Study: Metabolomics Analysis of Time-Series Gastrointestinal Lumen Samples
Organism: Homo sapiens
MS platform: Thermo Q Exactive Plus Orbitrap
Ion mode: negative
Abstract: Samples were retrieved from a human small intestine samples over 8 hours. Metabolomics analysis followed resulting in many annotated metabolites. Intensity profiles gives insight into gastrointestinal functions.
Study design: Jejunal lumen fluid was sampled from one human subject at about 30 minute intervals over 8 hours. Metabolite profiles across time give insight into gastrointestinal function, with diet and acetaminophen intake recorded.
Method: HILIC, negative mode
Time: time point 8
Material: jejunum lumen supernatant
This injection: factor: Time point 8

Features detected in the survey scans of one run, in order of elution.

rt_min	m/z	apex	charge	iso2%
1.32	253.808	1.8e5	-	-
1.32	436.647	1.6e5	-	-
1.32	385.131	1.5e5	1	-
1.32	327.189	1.2e5	-	-
1.32	224.835	1.2e5	-	-
1.32	341.921	9.8e4	-	-
1.32	425.053	9.1e4	-	-
1.33	327.179	2.0e5	-	-
1.33	293.065	1.6e5	-	-
1.33	238.931	1.5e5	-	-
1.33	443.642	1.3e5	-	-
1.33	399.146	1.2e5	-	-
1.33	258.991	9.1e4	-	-
1.34	243.159	2.9e5	-	-
1.34	270.206	2.8e5	-	-
1.34	213.962	2.7e5	1	-
1.34	94.028	1.5e5	-	-
1.34	214.107	1.4e5	-	-
1.34	245.803	1.2e5	-	-
1.34	588.002	1.1e5	-	-
1.35	209.044	4.5e5	1	-
1.35	224.037	3.1e5	1	-
1.35	170.974	1.7e5	-	-
1.35	181.085	1.4e5	-	-
1.35	218.995	1.3e5	-	-
1.35	197.080	1.3e5	-	-
1.35	175.023	1.0e5	-	-
1.35	115.919	5.7e5	-	-
1.35	204.980	5.1e5	-	-
1.35	224.802	4.4e5	-	-
1.35	226.800	3.1e5	-	-
1.35	235.060	2.1e5	-	-
1.35	274.038	1.8e5	-	-
1.35	101.023	1.5e5	-	-
1.35	181.013	1.3e5	-	-
1.36	115.013	2.2e5	-	-
1.36	315.180	2.2e5	1	-
1.36	199.060	2.1e5	1	-
1.36	159.101	1.7e5	-	-
1.37	307.157	2.0e5	-	-
1.37	171.065	1.9e5	-	-
1.37	206.996	1.8e5	-	-
1.37	319.117	1.5e5	-	-
1.37	538.079	1.1e5	-	-
1.37	256.191	1.1e5	-	-
1.38	89.023	4.3e5	-	-
1.38	132.866	3.9e5	-	-
1.38	313.163	3.1e5	-	-
1.38	172.990	2.3e5	-	-
1.38	166.049	2.1e5	-	-
1.38	229.143	1.9e5	-	-
1.38	129.000	1.7e5	-	-
1.38	233.044	1.3e5	1	-
1.38	225.012	1.3e5	-	-
1.38	61.501	1.2e5	-	-
1.38	299.918	1.2e5	-	-
1.38	435.016	9.1e4	-	-
1.38	179.033	5.3e5	1	-
1.38	417.084	4.2e5	1	-
1.38	134.893	3.3e5	-	-
1.38	221.044	3.2e5	1	-
1.38	177.054	3.0e5	1	-
1.38	349.091	3.0e5	1	-
1.38	139.075	2.3e5	-	-
1.38	61.987	2.1e5	-	-
1.38	319.011	2.0e5	-	-
1.38	417.012	1.3e5	-	-
1.39	212.001	6.0e5	-	-
1.39	150.054	5.4e5	1	-
1.39	115.038	2.2e5	-	-
1.39	259.027	1.4e5	-	-
1.39	75.007	1.2e5	-	-
1.39	155.864	1.0e5	-	-
1.39	136.890	9.8e4	-	-
1.40	133.990	5.6e5	-	-
1.40	372.111	4.1e5	1	-
1.40	101.932	3.0e5	-	-
1.40	383.006	2.3e5	-	-
1.40	303.086	1.8e5	-	-
1.40	171.830	1.7e5	-	-
1.40	301.164	1.0e5	-	-
1.40	197.044	9.6e4	-	-
1.41	239.996	6.7e5	-	-
1.41	245.000	1.9e5	2	-
1.41	307.081	1.7e5	-	-
1.41	153.867	1.5e5	-	-
1.41	251.091	1.2e5	-	-
1.41	153.054	9.0e4	-	-
1.42	208.984	3.5e5	-	-
1.42	506.041	3.2e5	1	10
1.42	193.049	2.6e5	1	-
1.42	369.027	2.5e5	-	-
1.42	278.152	2.5e5	-	-
1.42	189.054	2.4e5	-	-
1.42	534.072	2.4e5	1	-
1.42	129.018	2.1e5	-	-
1.42	409.058	1.8e5	1	-
1.42	489.015	1.7e5	1	-
1.42	60.543	1.2e5	-	-
1.42	283.136	1.2e5	-	-
1.42	295.081	1.1e5	1	-
1.42	210.981	1.0e5	-	-
1.42	403.032	5.5e5	1	-
1.42	275.999	4.1e5	-	-
1.42	368.079	3.8e5	1	-
1.42	61.987	3.2e5	-	-
1.42	200.091	2.0e5	-	-
1.42	270.991	1.4e5	-	-
1.42	370.095	1.3e5	-	-
1.42	457.152	1.2e5	-	-
1.42	251.055	1.0e5	-	-
1.42	197.806	9.6e4	-	-
1.43	154.997	5.8e5	-	-
1.43	249.076	4.1e5	1	-
1.43	369.172	2.7e5	-	-
1.43	431.136	1.9e5	-	-
1.43	111.007	1.6e5	-	-
1.43	217.107	1.4e5	-	-
1.43	227.128	1.0e5	-	-
1.44	205.016	1.7e5	-	-
1.44	152.985	1.6e5	-	-
1.45	257.066	4.9e5	1	7
1.45	137.023	4.6e5	1	-
1.45	113.059	2.3e5	-	-
1.45	535.308	1.5e5	1	-
1.45	291.086	9.2e4	-	-
1.46	304.996	6.6e5	1	-
1.46	349.091	4.0e5	1	-
1.46	167.070	3.9e5	1	-
1.46	100.959	3.6e5	-	-
1.46	284.022	3.0e5	-	-
1.46	131.070	2.2e5	-	-
1.46	143.033	2.2e5	-	-
1.46	370.128	1.3e5	-	-
1.46	239.128	1.2e5	-	-
1.46	253.070	9.8e4	-	-
1.46	263.022	2.6e5	-	-
1.46	241.070	1.6e5	-	-
1.46	269.066	1.1e5	-	-
1.46	219.065	9.8e4	-	-
1.46	325.200	9.1e4	-	-
1.47	237.075	1.8e5	-	-
1.47	220.975	1.6e5	-	-
1.47	564.083	1.1e5	-	-
1.47	317.113	1.1e5	-	-
1.47	207.065	1.0e5	-	-
1.47	160.934	9.2e4	-	-
1.48	393.064	6.1e5	-	-
1.48	169.049	5.7e5	1	-
1.48	169.832	3.4e5	-	-
1.48	167.835	3.0e5	-	-
1.48	439.068	2.1e5	1	-
1.48	290.102	1.6e5	-	-
1.48	260.006	1.1e5	-	-
1.48	225.076	1.0e5	-	-
1.48	163.038	5.5e5	-	-
1.48	236.006	4.5e5	2	-
1.48	165.018	2.2e5	-	-
1.48	236.977	1.9e5	-	-
1.48	507.092	1.6e5	-	-
1.48	125.095	1.2e5	-	-
1.49	179.881	1.3e5	-	-
1.50	115.919	6.4e5	-	-
1.50	107.036	5.6e5	-	-
1.50	144.922	4.9e5	-	-
1.50	291.016	3.5e5	-	-
1.50	447.058	2.5e5	-	-
1.50	79.954	1.9e5	-	-
1.50	136.861	1.5e5	-	-
1.50	427.178	1.3e5	-	-
1.51	132.866	5.9e5	-	-
1.51	252.008	5.8e5	-	-
1.51	134.863	3.7e5	-	-
1.51	211.060	3.5e5	-	-
1.51	138.054	3.0e5	-	-
1.51	259.081	2.8e5	-	-
1.51	435.058	2.7e5	-	-
1.51	115.075	2.5e5	-	-
1.51	329.232	2.5e5	-	-
1.51	297.999	1.4e5	-	-
1.51	180.065	1.3e5	-	-
1.52	218.995	5.2e5	-	-
1.52	551.303	4.8e5	-	-
1.52	223.060	4.6e5	-	-
1.52	210.076	3.9e5	-	-
1.52	393.118	3.7e5	-	-
1.52	208.060	2.5e5	-	-
1.52	177.039	2.2e5	-	-
1.52	96.958	1.8e5	-	-
1.52	159.065	1.6e5	-	-
1.52	197.080	1.5e5	-	-
1.52	221.080	1.4e5	-	-
1.52	151.038	1.3e5	-	-
1.52	319.081	1.2e5	-	-
1.52	240.086	1.1e5	-	-
1.52	414.166	2.7e5	-	-
1.52	205.034	2.6e5	-	-
1.52	307.081	1.7e5	-	-
1.52	255.113	1.4e5	-	-
1.52	327.216	1.2e5	-	-
